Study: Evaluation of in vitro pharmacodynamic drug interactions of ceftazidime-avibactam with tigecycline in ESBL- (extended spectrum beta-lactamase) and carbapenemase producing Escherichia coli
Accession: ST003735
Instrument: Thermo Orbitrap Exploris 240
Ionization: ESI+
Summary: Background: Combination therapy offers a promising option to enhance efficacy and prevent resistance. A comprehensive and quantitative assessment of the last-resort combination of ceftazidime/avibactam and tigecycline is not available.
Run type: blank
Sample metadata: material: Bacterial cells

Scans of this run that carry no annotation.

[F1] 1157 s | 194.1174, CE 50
m/z	Abund
51.9123	493
63.0850	510
135.0447	999
156.8156	474
159.8361	473

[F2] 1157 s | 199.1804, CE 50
m/z	Abund
100.9272	816
142.1262	921
150.1979	999
183.1980	768

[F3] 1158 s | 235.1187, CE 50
m/z	Abund
56.9437	384
110.0711	999
170.8501	307
235.1175	596

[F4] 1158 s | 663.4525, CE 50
m/z	Abund
309.0977	227
327.0801	797
381.8979	205
383.1447	467
439.2014	396
441.6566	217
450.4191	248
495.2670	999
551.3267	430

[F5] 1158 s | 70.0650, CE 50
m/z	Abund
66.4107	11
70.0650	999

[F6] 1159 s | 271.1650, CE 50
m/z	Abund
70.0652	240
71.9976	196
83.7798	199
190.5463	192
228.4231	999

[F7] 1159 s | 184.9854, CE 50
m/z	Abund
67.9366	781
73.3405	984
75.6379	950
93.1625	826
96.5930	791
108.6630	999

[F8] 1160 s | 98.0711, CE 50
m/z	Abund
40.5130	237
98.0715	999

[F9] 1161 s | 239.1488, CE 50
m/z	Abund
52.7876	582
66.0731	483
133.2155	537
169.5384	528
226.0130	599
228.4020	599
228.4253	999

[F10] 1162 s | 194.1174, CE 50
m/z	Abund
75.2261	670
135.0441	999
168.8986	715

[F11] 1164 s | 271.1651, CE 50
m/z	Abund
51.3014	242
55.0765	265
80.4343	324
94.6313	290
146.6421	264
200.9086	258
201.6024	283
227.7821	267
228.4038	999
228.4350	588

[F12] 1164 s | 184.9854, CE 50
m/z	Abund
44.8386	999
58.5906	759
59.1031	750
79.0863	817
90.3024	809
95.0508	749

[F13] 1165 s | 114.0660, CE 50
m/z	Abund
44.0493	613
47.9537	304
68.0495	388
114.0662	999

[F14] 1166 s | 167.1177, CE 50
m/z	Abund
46.2408	282
50.8154	309
52.0725	264
58.1265	323
62.9425	321
69.6397	297
121.0843	999

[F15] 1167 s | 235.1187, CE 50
m/z	Abund
70.0649	344
106.9196	287
110.0715	999
153.1534	306
235.1216	519

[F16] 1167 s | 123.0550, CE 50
m/z	Abund
50.1177	204
69.7472	211
71.7018	285
90.8319	225
96.8747	233
123.0556	999

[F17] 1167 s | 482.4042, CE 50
m/z	Abund
58.9366	736
153.1219	999
201.7986	824
335.7044	810

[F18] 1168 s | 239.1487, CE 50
m/z	Abund
53.2466	199
57.2148	205
86.9003	227
106.2110	186
228.4252	999

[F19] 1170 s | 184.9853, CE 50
m/z	Abund
52.3510	950
61.7743	999

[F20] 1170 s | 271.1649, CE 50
m/z	Abund
50.9596	235
71.8905	297
228.4255	999

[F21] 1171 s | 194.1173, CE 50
m/z	Abund
46.7615	606
49.7040	631
63.0312	601
75.7996	755
75.9862	624
93.4659	696
135.0447	999

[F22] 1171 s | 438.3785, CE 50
m/z	Abund
57.4574	698
60.8871	820
81.5136	720
94.9105	829
125.3801	899
228.4065	999
240.7069	751

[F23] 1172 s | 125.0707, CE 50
m/z	Abund
46.0783	603
125.0710	999

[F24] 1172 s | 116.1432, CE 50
m/z	Abund
70.0650	999
74.0963	19
116.1430	14

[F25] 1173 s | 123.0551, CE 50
m/z	Abund
45.3463	309
80.0494	491
86.1917	294
123.0555	999

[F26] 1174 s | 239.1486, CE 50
m/z	Abund
75.4145	46
79.3502	48
141.3593	55
228.4106	999
228.4423	132

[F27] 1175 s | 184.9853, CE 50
m/z	Abund
43.5532	771
44.2497	999
54.5822	810
57.5103	817
60.2199	808
83.6892	923

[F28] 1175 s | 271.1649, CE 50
m/z	Abund
65.8929	138
136.2756	142
138.4879	141
172.2113	139
228.4176	999

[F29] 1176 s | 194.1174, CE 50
m/z	Abund
71.9097	658
87.0052	708
114.9245	587
135.0442	999

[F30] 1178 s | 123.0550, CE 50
m/z	Abund
105.0624	246
123.0555	999

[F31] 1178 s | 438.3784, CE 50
m/z	Abund
55.9084	601
66.0832	600
114.5714	632
116.4644	556
117.3653	588
228.4206	999
349.0454	683

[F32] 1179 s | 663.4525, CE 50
m/z	Abund
80.0127	185
327.0791	687
383.1409	534
399.8673	226
439.2030	402
495.2685	999
572.4885	203

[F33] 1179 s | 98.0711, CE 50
m/z	Abund
49.4465	236
50.7910	199
55.0542	301
61.8525	289
63.6209	222
82.5845	214
98.0715	999

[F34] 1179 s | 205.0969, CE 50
m/z	Abund
99.0556	999
107.0487	428
131.0348	423
205.0940	520

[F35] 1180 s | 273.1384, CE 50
m/z	Abund
60.9278	399
121.1285	334
167.0736	596
180.0809	999

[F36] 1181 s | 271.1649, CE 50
m/z	Abund
127.9625	992
127.9889	979
229.7771	999
266.0351	953

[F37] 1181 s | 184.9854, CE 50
m/z	Abund
67.7560	999
75.4284	841
120.2057	918
140.9944	908
155.4973	938

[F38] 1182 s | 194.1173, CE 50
m/z	Abund
82.1776	510
92.4812	615
95.2998	735
129.1503	521
135.0436	999
186.0372	768

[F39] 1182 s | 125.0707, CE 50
m/z	Abund
45.0260	623
47.2036	550
52.6520	624
80.6951	556
114.6513	493
125.0707	999

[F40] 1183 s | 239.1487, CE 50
m/z	Abund
58.4271	156
58.6089	162
157.2430	176
171.5298	175
202.0621	143
228.4168	999

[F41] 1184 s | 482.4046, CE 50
m/z	Abund
74.5928	155
101.9659	154
154.1449	160
228.4079	999
350.0586	164

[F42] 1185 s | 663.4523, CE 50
m/z	Abund
122.9021	177
122.9131	185
327.0794	573
383.1443	201
439.2024	399
495.2668	999
551.3300	235
625.8467	181

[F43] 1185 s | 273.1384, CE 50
m/z	Abund
65.0570	663
115.9275	516
167.0728	944
180.0816	999
220.0131	639

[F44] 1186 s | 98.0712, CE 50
m/z	Abund
42.2290	211
46.1457	217
53.1894	199
64.6716	202
96.4861	216
98.0713	999

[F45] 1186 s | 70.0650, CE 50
m/z	Abund
60.7637	11
70.0650	999

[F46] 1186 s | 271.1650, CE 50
m/z	Abund
70.0651	596
73.7561	514
76.0864	555
94.5705	461
228.4109	999

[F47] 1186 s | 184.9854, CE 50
m/z	Abund
53.5275	913
54.8187	913
58.7220	999
172.6709	984

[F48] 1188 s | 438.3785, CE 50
m/z	Abund
61.0322	447
65.7024	468
75.7423	546
90.1250	504
106.7141	489
228.4028	531
228.4271	999
365.2445	473

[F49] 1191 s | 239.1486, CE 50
m/z	Abund
50.0221	996
69.9634	999
101.8990	953
193.7824	984

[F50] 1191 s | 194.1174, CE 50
m/z	Abund
46.9868	506
67.5731	465
99.9493	454
135.0441	999

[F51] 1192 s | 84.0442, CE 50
m/z	Abund
56.0496	528
84.0444	999

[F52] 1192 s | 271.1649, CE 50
m/z	Abund
79.3581	233
92.6689	256
131.8421	269
228.4053	999
228.4357	407

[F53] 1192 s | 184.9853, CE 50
m/z	Abund
67.3570	954
71.9962	915
89.2464	864
92.7474	877
103.0927	999
106.7514	889
115.1928	885

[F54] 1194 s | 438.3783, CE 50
m/z	Abund
86.0807	999
113.0575	948
145.9033	886
426.6685	953

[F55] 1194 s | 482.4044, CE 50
m/z	Abund
75.3853	119
153.3504	144
211.4598	163
228.4176	999
393.2353	157

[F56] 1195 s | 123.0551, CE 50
m/z	Abund
58.8328	245
64.6471	273
80.0495	349
123.0554	999

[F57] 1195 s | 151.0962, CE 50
m/z	Abund
40.9206	919
41.8346	990
43.6251	998
50.2199	999
54.3147	905
79.4572	953

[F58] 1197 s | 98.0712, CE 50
m/z	Abund
42.3702	335
98.0713	999

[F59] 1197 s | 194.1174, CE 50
m/z	Abund
45.0537	462
48.7315	490
92.5493	506
135.0443	999
185.4053	553
188.0708	549
192.4140	600

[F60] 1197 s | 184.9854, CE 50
m/z	Abund
47.4981	672
48.1496	779
62.0504	615
63.3755	646
117.9796	879
175.9548	999

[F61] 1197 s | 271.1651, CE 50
m/z	Abund
64.7669	162
84.1903	160
97.6364	168
183.1698	160
222.5117	163
228.4274	999

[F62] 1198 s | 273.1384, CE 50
m/z	Abund
160.8985	354
167.0733	832
167.9557	378
180.0812	999
246.7191	334
270.0117	335

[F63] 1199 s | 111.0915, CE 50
m/z	Abund
111.0553	350
111.0917	999
